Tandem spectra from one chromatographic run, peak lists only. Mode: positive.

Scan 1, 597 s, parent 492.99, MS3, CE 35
        MZ          I
=====================
  377.0650         33
  378.7489         78
  379.9266         87
  417.7936         28
  418.9666        521
  420.0047       1000
  437.1408        252
  437.9436        252
  455.0049         37
  455.9769         23
  465.3976         66
  466.1704         99
  484.0177         34

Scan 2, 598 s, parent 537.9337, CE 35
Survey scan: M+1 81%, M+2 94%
        MZ          I
=====================
  425.0867         61
  443.8630         34
  492.3223        140
  493.0096       1000
  493.9959        124
  510.8057        397
  511.7046         22
  526.7838         47

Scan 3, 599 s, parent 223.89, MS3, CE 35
        MZ          I
=====================
  179.8913         27
  182.8942       1000
  200.7807        255

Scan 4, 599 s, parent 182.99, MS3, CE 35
        MZ          I
=====================
  138.8890       1000
  154.7431        325
  156.3246         50
  165.2845         83

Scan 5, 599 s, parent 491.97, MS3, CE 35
        MZ          I
=====================
  166.1427         27
  378.1041         60
  395.9772         45
  417.9389       1000
  419.0237        146
  436.0303        316
  436.9298         49
  463.9596        154
  465.2568         41
  482.1945         26

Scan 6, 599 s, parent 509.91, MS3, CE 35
        MZ          I
=====================
  143.1560         24
  481.9943         48
  483.0703        114
  492.0400       1000

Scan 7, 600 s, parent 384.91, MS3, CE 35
        MZ          I
=====================
  338.3871         61
  339.0526       1000
  356.8877        366

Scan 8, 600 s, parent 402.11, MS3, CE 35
        MZ          I
=====================
  278.1257        113
  393.1917       1000
  394.0191        351

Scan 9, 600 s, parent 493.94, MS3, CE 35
        MZ          I
=====================
  377.9434         21
  379.5655         50
  380.1729         95
  419.9165       1000
  420.9947         67
  438.0128        219
  439.0345         27
  455.8820         25
  465.9541        140

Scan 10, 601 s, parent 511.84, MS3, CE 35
        MZ          I
=====================
  484.2187         50
  494.0771       1000

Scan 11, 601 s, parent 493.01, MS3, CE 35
        MZ          I
=====================
  379.0070         74
  419.0437       1000
  420.0628         93
  437.0460        292
  455.0817         92
  464.9392         69
  482.8773         36

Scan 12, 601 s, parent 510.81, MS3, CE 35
        MZ          I
=====================
  493.0179       1000

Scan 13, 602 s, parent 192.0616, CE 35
        MZ          I
=====================
  115.9202         61
  150.9837        707
  156.1464       1000
  164.0578         67
  171.8034        619

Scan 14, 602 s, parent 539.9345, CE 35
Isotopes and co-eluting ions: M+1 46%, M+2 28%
        MZ          I
=====================
  424.4221         46
  427.0516         75
  443.7376         46
  492.9849         92
  494.0651       1000
  494.9097        128
  498.7575         55
  511.9576        252
  531.2368         21
  537.3224         48

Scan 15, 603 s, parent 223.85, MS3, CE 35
        MZ          I
=====================
  182.8884       1000
  200.8979        257

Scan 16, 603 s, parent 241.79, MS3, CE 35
        MZ          I
=====================
  223.9311       1000

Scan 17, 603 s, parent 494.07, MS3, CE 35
        MZ          I
=====================
  379.9902        173
  419.1096         86
  420.1266       1000
  421.1851         37
  456.1495         64
  460.9229         37
  466.0062        153
  484.0125         89

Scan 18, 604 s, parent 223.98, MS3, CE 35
        MZ          I
=====================
  180.1274         30
  182.9940       1000
  196.1055         20
  200.8323        273

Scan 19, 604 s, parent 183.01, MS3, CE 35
        MZ          I
=====================
  138.9580       1000
  165.2988        113

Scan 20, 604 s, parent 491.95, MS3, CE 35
        MZ          I
=====================
  348.4483         56
  377.9725        154
  395.8991         60
  417.0403         23
  418.0741       1000
  418.9886        281
  436.2142        166
  454.0224         37
  462.2274         37
  464.0174         39
  481.9389         36
  482.9491         22

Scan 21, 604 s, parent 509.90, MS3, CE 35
        MZ          I
=====================
  453.0103         23
  463.8886         24
  492.0817       1000
  509.9055        231

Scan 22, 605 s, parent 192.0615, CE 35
        MZ          I
=====================
  136.0084         46
  149.9375         33
  150.8884       1000
  156.1486        177
  164.1091        133
  171.1095        347
  173.9121         79
  180.0440        287
  187.0529         69

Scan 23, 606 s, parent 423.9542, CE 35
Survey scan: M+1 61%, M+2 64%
        MZ          I
=====================
  311.1547         40
  312.9932         56
  384.9492       1000
  401.3615         33
  401.9671         24
  402.6717        119

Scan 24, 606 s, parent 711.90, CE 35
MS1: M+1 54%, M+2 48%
        MZ          I
=====================
  524.8820        121
  566.1306        386
  597.3743        346
  598.0438        238
  605.4268        221
  606.7084        125
  612.3468        144
  638.4878        500
  639.9776        481
  663.1368        138
  665.2812        279
  665.9743       1000
  679.2808        437
  680.8922        468
  682.9494        387
  683.9129        260
  688.5150        212
  689.1418        333

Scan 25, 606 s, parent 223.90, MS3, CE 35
        MZ          I
=====================
  182.9119       1000
  200.8909        242

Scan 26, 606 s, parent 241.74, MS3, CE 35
        MZ          I
=====================
  176.8567         38
  223.9057       1000

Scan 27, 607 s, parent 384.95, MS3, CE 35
        MZ          I
=====================
  338.9417       1000
  356.8413        298
  374.4813         37

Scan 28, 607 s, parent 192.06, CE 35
        MZ          I
=====================
  136.0418         64
  145.1804        110
  145.8380         98
  150.9280       1000
  155.9726        733
  164.0707        757
  167.8649        258
  169.9573        126
  180.2008         74

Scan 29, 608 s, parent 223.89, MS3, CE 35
        MZ          I
=====================
  183.0123       1000
  200.7978        246

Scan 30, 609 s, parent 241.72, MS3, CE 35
        MZ          I
=====================
  137.5417         41
  184.2856         30
  223.4345        125
  224.0612       1000

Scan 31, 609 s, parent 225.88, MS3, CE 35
        MZ          I
=====================
  183.9934         38
  184.9008       1000
  202.2455         24
  202.8571        248

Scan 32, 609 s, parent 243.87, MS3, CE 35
        MZ          I
=====================
  225.7804       1000
  235.2248        125

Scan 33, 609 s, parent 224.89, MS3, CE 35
        MZ          I
=====================
  183.1541        138
  183.9118       1000
  201.0139         32
  201.8275        236

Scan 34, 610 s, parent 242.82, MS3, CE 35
        MZ          I
=====================
  224.8859       1000
  239.0430        214

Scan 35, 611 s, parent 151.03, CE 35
        MZ          I
=====================
  109.9068       1000
  127.8138         72
  130.4116         63
  139.3793         24

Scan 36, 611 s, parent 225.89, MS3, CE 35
        MZ          I
=====================
  183.9996         36
  184.8838       1000
  202.2510         24
  202.8658        234

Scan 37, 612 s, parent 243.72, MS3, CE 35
        MZ          I
=====================
  204.0527        105
  225.8765       1000

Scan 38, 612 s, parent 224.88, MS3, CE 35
        MZ          I
=====================
  182.9488         90
  183.9650       1000
  201.7894        278

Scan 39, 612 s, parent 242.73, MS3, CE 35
        MZ          I
=====================
  224.9512       1000
  228.9272         81

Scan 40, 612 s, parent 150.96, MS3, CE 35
        MZ          I
=====================
  109.8886       1000
  127.8604        136

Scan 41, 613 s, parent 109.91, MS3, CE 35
        MZ          I
=====================
   65.8662       1000
   81.8441        154

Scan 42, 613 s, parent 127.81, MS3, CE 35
        MZ          I
=====================
   99.0054         93
  109.8731       1000

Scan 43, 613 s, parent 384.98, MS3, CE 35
        MZ          I
=====================
  338.9512       1000
  356.8813        260

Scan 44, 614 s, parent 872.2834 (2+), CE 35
        MZ          I
=====================
  548.2378        291
  599.8929        403
  629.3147        886
  671.2468        131
  680.9308        685
  701.3243        159
  710.3215        443
  710.9848         96
  717.0259        106
  761.7668        717
  762.4507        157
  771.0858        106
  782.2666        391
  783.0956        103
  791.2986       1000
  791.9149        403
 1096.3157        390
 1258.4203        228

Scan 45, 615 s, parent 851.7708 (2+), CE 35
        MZ          I
=====================
  498.1833        164
  518.7159        226
  599.6249        380
  608.8373        571
  669.4034        334
  680.7319        218
  681.4922        215
  689.7437       1000
  690.4180        274
  731.2425        155
  750.4036        816
  761.9507        253
  770.8137        838
  833.3497        384
  834.2261        159
 1055.2900        195
 1217.3782        276
 1645.6154        203

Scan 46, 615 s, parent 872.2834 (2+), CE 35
        MZ          I
=====================
  437.8191        120
  548.5620        321
  599.9497        299
  629.3835        412
  669.6631         98
  680.8930        346
  681.7727        137
  701.3992        108
  702.3129         80
  710.4667        429
  721.4664         82
  762.2466       1000
  771.2062        166
  782.6650        282
  791.5206        914
  792.3576        327
 1097.4789        114
 1258.3423        121

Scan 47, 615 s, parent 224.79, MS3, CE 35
        MZ          I
=====================
  182.9264        170
  183.9575       1000
  200.8375         35
  201.8742        258

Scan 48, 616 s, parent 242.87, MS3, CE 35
        MZ          I
=====================
  224.9908       1000

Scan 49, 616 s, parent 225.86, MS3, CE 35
        MZ          I
=====================
  184.9613       1000
  202.7468        259

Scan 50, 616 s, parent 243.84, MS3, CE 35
        MZ          I
=====================
  225.7875       1000

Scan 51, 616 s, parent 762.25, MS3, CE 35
        MZ          I
=====================
  240.2478         52
  275.6059        102
  276.2361        150
  426.2605         40
  437.9638        344
  439.1089         57
  458.6586        211
  491.2901         62
  518.9424        240
  528.3485         78
  579.6852        308
  581.2188         93
  599.7172        386
  671.2752        222
  681.0512       1000
  682.1299        185
  690.7028         51
  725.6949        125

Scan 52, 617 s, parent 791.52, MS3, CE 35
        MZ          I
=====================
  305.1196        119
  347.4467        169
  382.1388        125
  386.1362         22
  416.5748         85
  425.4045         55
  437.7966         69
  527.0578         58
  527.8901         39
  548.8954         75
  570.3553         37
  600.3448        242
  609.4941         56
  620.4927        234
  680.9847        233
  701.2108        334
  710.4998       1000
  762.6221        151

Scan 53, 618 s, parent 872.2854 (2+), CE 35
        MZ          I
=====================
  467.6139         97
  518.7851        148
  548.3713        187
  629.2790        381
  671.1735        122
  680.9169        270
  689.7324        105
  701.5154        107
  710.2709        490
  711.0931         94
  761.9284        503
  762.7570        116
  771.0074        152
  782.5239        164
  791.4944       1000
 1096.3621        147
 1258.5135        174
 1401.5111         92

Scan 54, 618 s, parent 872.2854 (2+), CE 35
        MZ          I
=====================
  467.2765        100
  518.7561        146
  548.2255         92
  599.8118        135
  629.3546        585
  681.1287        387
  710.3726        565
  712.0244         75
  761.9332        635
  762.8163        140
  771.7208         85
  782.6463        276
  791.4734       1000
  792.4891        133
 1095.7932        111
 1096.4226        254
 1258.4761         85
 1260.3925        137

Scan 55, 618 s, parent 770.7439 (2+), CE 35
        MZ          I
=====================
  446.7717        207
  507.2651         76
  527.9129        349
  588.3686        112
  599.4435         83
  600.0932        130
  608.7593        438
  660.3851         79
  669.4437        680
  671.2537        274
  680.8991        176
  689.3079         71
  689.9230       1000
  720.5715         85
  731.1236         95
  893.1731        214
  894.1830         80
 1055.1996        329

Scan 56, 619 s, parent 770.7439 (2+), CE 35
        MZ          I
=====================
  446.7965        230
  527.9403        602
  599.5848        296
  600.7326        139
  608.9101        438
  639.6407        138
  669.3991        432
  671.0136        187
  672.3266        154
  681.5560        261
  689.6686       1000
  690.3616        760
  731.2858        295
  752.7505        125
  761.9136        181
  893.3176        152
 1055.2595        343
 1056.2913        266

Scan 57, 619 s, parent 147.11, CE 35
        MZ          I
=====================
  129.0760        125
  129.9954       1000

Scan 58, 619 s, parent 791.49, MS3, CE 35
        MZ          I
=====================
  365.6032         55
  376.2520        143
  437.8194        154
  446.9410         71
  467.3873        155
  507.1476         48
  528.1888         45
  548.2079        417
  548.8959        293
  599.7630        454
  629.4538        599
  653.5947         28
  680.6912       1000
  682.0516         48
  689.9296        629
  710.1479         69
  772.1439         56
  773.2017        106

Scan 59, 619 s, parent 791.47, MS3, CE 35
        MZ          I
=====================
  447.3265        277
  467.8623        231
  497.8647        312
  528.0112        176
  548.1934        219
  599.8084        275
  620.4865        376
  629.2282        803
  653.2604        234
  660.3010        227
  676.0134        155
  680.9688       1000
  681.6481        184
  689.8953        301
  701.1712        282
  710.4315        768
  731.7621        295
  741.2789        357

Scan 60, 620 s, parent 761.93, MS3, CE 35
        MZ          I
=====================
  257.0335        112
  365.9435        125
  415.3843         24
  437.1029        130
  491.3990         42
  495.4771        141
  518.7972        731
  599.6674        720
  600.4418        268
  629.2416        105
  669.8552        143
  671.0645         35
  672.3246        130
  680.8887       1000
  681.6689         50
  712.3743        140

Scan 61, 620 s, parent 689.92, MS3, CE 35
        MZ          I
=====================
  242.8243        220
  254.9211        252
  284.7726        177
  416.8804        263
  426.5110        360
  437.1309        346
  437.8425        287
  446.7944        561
  507.2131        345
  527.8152       1000
  588.4734        171
  599.3180        393
  600.1144        329
  608.8544        691
  613.7663        171
  629.1336        172
  671.1575        174
  680.8655        321

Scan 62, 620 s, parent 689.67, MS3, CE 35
        MZ          I
=====================
  356.6400        169
  366.4123        242
  437.3277        189
  446.6599        366
  507.3210        118
  509.1463        184
  519.1423        161
  528.2394        443
  558.5211        100
  569.5176        146
  579.6674        247
  588.3972        469
  599.7109        416
  600.3367        209
  608.9224       1000
  620.9595        107
  639.3716         99
  672.2984         76

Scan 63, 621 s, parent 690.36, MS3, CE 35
        MZ          I
=====================
  298.6570         93
  315.0321        420
  328.4648         99
  383.9789        269
  438.2896        256
  446.6614        782
  447.3702        969
  477.3447        398
  507.2922        401
  568.0538         84
  569.1781        502
  579.1534        524
  588.3983        308
  589.4164        384
  609.0435       1000
  639.8709        191
  641.4935        328
  681.5889        527

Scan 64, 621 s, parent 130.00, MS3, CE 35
        MZ          I
=====================
   83.8972       1000

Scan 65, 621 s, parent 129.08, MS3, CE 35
        MZ          I
=====================
   84.0146       1000
  100.9936        119

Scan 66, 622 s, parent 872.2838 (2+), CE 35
        MZ          I
=====================
  437.7746        185
  518.6223        138
  548.2807        131
  599.9993        302
  609.0274        104
  629.4805        279
  671.2295        126
  681.0256        681
  710.5529        665
  761.9401        868
  770.8647        184
  782.4489        347
  791.3508       1000
  792.0554        583
  934.4094         98
 1096.4285        159
 1258.3921        149
 1259.4591        120

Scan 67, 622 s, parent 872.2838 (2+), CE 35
        MZ          I
=====================
  437.8895         74
  518.7442         73
  548.4259        313
  599.6220         86
  629.5051        380
  680.7776        200
  701.3250        150
  710.4540        539
  762.0370        855
  770.7843        132
  771.4339        109
  782.4915        142
  791.5555       1000
  792.4065        119
  934.4963         77
 1096.3558        174
 1097.4240        106
 1258.3118         86

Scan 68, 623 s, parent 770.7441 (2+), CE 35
        MZ          I
=====================
  346.0714        149
  407.3241        145
  446.7119        284
  518.7395        127
  528.0287        294
  599.4254        186
  608.6857        495
  609.4223        355
  639.1330        234
  669.6789        788
  689.8205       1000
  690.4922        446
  731.2755        274
  893.3163        529
 1013.3539        119
 1055.1183        357
 1175.2155        241
 1198.2131        160

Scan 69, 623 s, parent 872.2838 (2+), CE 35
        MZ          I
=====================
  548.4379        162
  549.3193        114
  599.8983        174
  629.5676        301
  630.3582        108
  681.1193        357
  681.8055         98
  701.6107        139
  710.6763        429
  711.3492        198
  761.7161        285
  762.5056        785
  782.7330        291
  791.7273       1000
  792.4730        534
 1096.3022        147
 1098.3768        113
 1259.2605        149

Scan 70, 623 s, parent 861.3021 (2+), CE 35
        MZ          I
=====================
  304.2294        153
  536.4125        261
  601.9140        160
  651.7520        279
  657.2045        394
  673.0500        562
  699.9461        777
  752.3527        498
  791.0389        430
  799.3807       1000
  815.4003        289
  819.7510        764
  842.9976        530
 1276.1327        357
 1517.8469        390
 1661.6486        171
 1678.6007        964
 1698.8762        127

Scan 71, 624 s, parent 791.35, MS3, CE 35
        MZ          I
=====================
  437.7984        111
  527.5924        165
  548.2822         96
  587.3124         72
  599.7213         73
  600.3307         71
  610.4418         74
  620.1387         93
  629.2145        342
  639.3840        120
  659.9608         46
  680.9363        921
  689.8974        213
  701.3813         48
  710.3843       1000
  711.1104         34
  731.0477         31
  740.9583        101

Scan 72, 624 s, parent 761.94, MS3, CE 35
        MZ          I
=====================
  364.6357         46
  431.3598         52
  437.5792        188
  519.2060        216
  600.0817        119
  641.9587         61
  671.2380        170
  680.7657       1000
  681.4128        113
  693.4384         75
  712.4943         44

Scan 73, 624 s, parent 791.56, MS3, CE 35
        MZ          I
=====================
  357.1356        133
  467.1759        375
  509.1798         86
  540.0067        109
  548.2708        644
  549.1585        409
  579.1665        150
  599.0002        407
  599.7373       1000
  620.1851        220
  629.7617        992
  654.4533        169
  681.0262        836
  690.1578        623
  701.5466        521
  710.4696        884
  711.3990        549
  741.3916        166

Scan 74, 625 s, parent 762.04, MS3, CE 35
        MZ          I
=====================
  263.9109         45
  275.6812         91
  347.2797         20
  356.9179         45
  437.8504        194
  519.0043        422
  551.2420        111
  579.1959         43
  579.8912        164
  588.2266         39
  590.7015        165
  599.2082         29
  600.0087        611
  669.2519         23
  671.3887        104
  680.9570       1000

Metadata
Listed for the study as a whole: food metagenome, blank sample
MS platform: LTQ-FT (Thermo Fisher Scientific)
Sample: organism: food metagenome; food: Tofu
Data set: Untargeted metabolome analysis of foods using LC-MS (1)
